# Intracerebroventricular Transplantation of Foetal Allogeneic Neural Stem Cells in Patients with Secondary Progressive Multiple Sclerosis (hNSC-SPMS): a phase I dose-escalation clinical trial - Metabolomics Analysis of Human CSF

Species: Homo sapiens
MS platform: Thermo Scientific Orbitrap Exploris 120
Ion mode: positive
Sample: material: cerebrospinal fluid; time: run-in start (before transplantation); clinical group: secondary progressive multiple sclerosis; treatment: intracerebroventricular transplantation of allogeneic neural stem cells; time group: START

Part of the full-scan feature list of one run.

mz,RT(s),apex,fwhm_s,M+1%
393.298,126,6.5e4,5,-
99.014,126,2.4e5,2,-
136.022,126,2.4e5,1,-
795.575,126,1.5e5,5,109
371.317,126,1.0e5,6,-
399.235,126,9.3e4,2,-
645.187,126,8.9e4,4,56
772.078,126,5.8e4,5,-
370.309,126,5.6e4,6,-
241.216,126,5.2e4,5,-
155.143,126,4.9e4,5,-
163.075,126,4.4e4,1,-
261.110,126,6.0e5,1,-
693.117,126,3.1e5,5,60
406.338,126,2.0e5,6,59
397.333,126,1.9e5,7,-
328.321,126,1.4e5,1,-
407.848,126,1.1e5,8,-
270.316,126,6.8e4,1,-
800.553,126,4.9e4,5,-
595.223,126,4.3e4,2,-
435.235,126,2.0e5,1,-
80.050,126,1.7e5,5,-
783.187,126,1.5e5,10,-
411.272,126,1.1e5,2,-
300.186,126,6.0e4,11,-
155.107,126,5.5e4,6,-
505.335,126,5.4e4,1,-
785.184,126,4.7e4,3,-
797.083,126,4.7e4,4,-
640.232,126,4.4e4,4,-
109.524,126,4.3e4,1,-
228.196,127,6.3e5,1,14
250.178,127,5.9e5,1,14
298.111,127,1.6e5,2,-
809.085,127,1.0e5,4,-
779.231,127,7.6e4,12,-
374.327,127,6.7e4,1,-
167.107,127,1.0e5,2,-
742.197,127,4.3e4,8,-
191.164,127,1.1e5,1,-
139.112,127,5.9e4,3,-
616.177,127,4.7e4,2,-
430.914,127,7.9e5,1,-
207.032,127,7.8e5,1,-
850.555,127,7.8e5,1,49
834.599,127,7.7e5,1,48
159.969,127,6.6e5,1,-
140.068,127,6.5e5,1,-
270.978,127,6.1e5,1,-
225.043,127,5.3e5,1,-
80.948,127,4.8e5,1,-
813.685,127,3.8e5,12,54
180.990,127,3.6e5,1,-
498.901,127,3.6e5,1,-
218.920,127,3.2e5,1,-
833.651,127,3.1e5,1,49
835.667,127,3.0e5,1,52
785.654,127,2.7e5,13,-
372.882,127,2.7e5,1,-
768.588,127,2.3e5,1,42
807.636,127,2.2e5,1,67
124.087,127,2.2e5,2,-
352.898,127,2.2e5,1,-
440.869,127,2.1e5,1,-
756.552,127,2.0e5,1,-
918.542,127,1.9e5,1,-
818.604,127,1.9e5,1,62
249.058,127,1.9e5,1,-
944.558,127,1.9e5,2,-
792.588,127,1.8e5,1,53
186.981,127,1.7e5,1,-
566.889,127,1.7e5,1,-
744.591,127,1.6e5,11,44
250.038,127,1.6e5,1,-
181.988,127,1.6e5,1,-
734.570,127,1.5e5,10,44
138.995,127,1.5e5,1,-
420.885,127,1.5e5,1,-
264.056,127,1.5e5,1,-
766.573,127,1.4e5,1,61
406.953,127,1.4e5,1,-
377.023,127,1.3e5,1,-
325.199,127,1.3e5,2,-
139.963,127,1.3e5,2,-
902.587,127,1.3e5,1,-
725.557,127,1.2e5,1,-
794.606,127,1.1e5,2,65
266.087,127,1.1e5,1,-
759.638,127,1.0e5,11,-
209.946,127,1.0e5,2,-
809.653,127,1.0e5,9,61
508.857,127,1.0e5,2,-
183.986,127,1.0e5,2,-
281.105,127,9.3e4,1,-
780.552,127,9.1e4,2,-
488.873,127,7.8e4,3,-
384.963,127,7.7e4,1,-
140.962,127,7.4e4,1,-
201.991,127,7.4e4,1,-
174.029,127,7.2e4,2,-
787.667,127,7.0e4,2,56
781.620,127,6.8e4,1,-
427.389,127,6.7e4,3,-
540.890,127,6.7e4,3,-
200.000,127,6.7e4,1,-
821.652,127,6.0e4,2,-
702.864,127,5.7e4,2,-
840.526,127,5.7e4,3,-
838.632,127,5.4e4,9,-
472.902,127,4.9e4,3,-
449.372,127,4.7e4,3,-
779.605,127,4.6e4,2,-
773.625,127,4.4e4,10,-
812.617,128,7.5e5,11,47
811.669,128,4.2e5,12,62
796.622,128,2.3e5,11,46
770.607,128,2.0e5,9,-
746.607,128,1.7e5,12,53
265.090,128,1.6e5,1,-
774.601,128,9.8e4,10,-
799.670,128,9.2e4,13,-
84.081,128,8.6e4,11,-
822.638,128,7.0e4,8,-
112.520,128,6.5e4,3,-
265.053,128,6.0e4,1,-
718.575,128,4.8e4,5,-
151.112,128,3.3e5,1,-
109.065,128,2.2e5,1,-
151.123,128,1.2e5,1,-
785.086,128,1.2e5,4,-
357.049,128,5.6e4,3,-
809.115,128,4.5e4,4,-
285.206,128,4.5e4,11,-
313.237,128,7.9e5,1,19
301.075,128,6.3e5,1,-
375.212,128,4.4e5,1,-
113.071,128,3.2e5,2,-
385.167,128,1.9e5,1,-
443.199,128,1.1e5,1,-
277.216,128,1.1e5,1,-
151.075,128,9.1e4,1,-
99.012,128,5.9e4,5,-
304.300,129,3.0e5,2,31
123.964,129,2.9e5,8,-
341.196,129,2.7e5,1,-
241.074,129,2.6e5,1,-
209.154,129,2.2e5,1,-
99.014,129,1.9e5,3,-
419.240,129,1.8e5,1,-
97.515,129,1.5e5,8,-
258.279,129,7.2e4,2,-
487.110,129,5.1e4,3,-
437.194,129,7.8e5,1,-
192.138,129,3.3e5,1,-
406.338,129,1.7e5,3,-
215.164,129,1.5e5,1,-
407.346,129,1.4e5,5,-
197.154,129,8.4e4,2,-
486.112,129,7.4e4,5,-
779.231,129,7.2e4,7,43
68.994,129,6.6e4,7,-
777.233,129,2.0e5,7,-
384.325,129,1.2e5,4,60
393.330,129,9.4e4,4,55
433.065,129,4.5e4,2,-
165.091,129,4.3e4,1,-
489.071,129,7.1e5,3,31
409.256,129,5.5e5,2,-
397.333,129,1.3e5,3,52
211.130,129,1.2e5,1,-
181.122,129,5.9e4,2,-
263.162,129,4.9e4,2,-
125.096,129,4.9e4,2,-
165.139,130,2.0e5,1,-
398.341,130,1.3e5,4,-
88.509,130,1.0e5,3,-
784.186,130,7.9e4,4,-
243.196,130,5.9e4,2,-
89.008,130,5.1e4,13,-
311.185,130,4.9e5,1,-
781.189,130,3.1e5,4,70
299.183,130,3.1e5,3,-
776.233,130,2.7e5,8,-
431.068,130,2.4e5,3,33
124.087,130,1.7e5,1,-
283.030,130,7.2e4,1,-
294.228,130,4.4e4,3,-
111.117,130,7.4e5,1,-
176.107,130,7.3e5,1,-
173.165,130,6.4e5,1,-
110.522,130,5.3e5,8,-
329.005,130,4.6e5,1,-
327.008,130,4.6e5,1,-
109.023,130,3.7e5,8,-
113.071,130,2.5e5,1,-
795.575,130,1.7e5,3,94
809.085,130,1.4e5,3,31
780.191,130,1.2e5,4,-
704.194,130,1.2e5,4,69
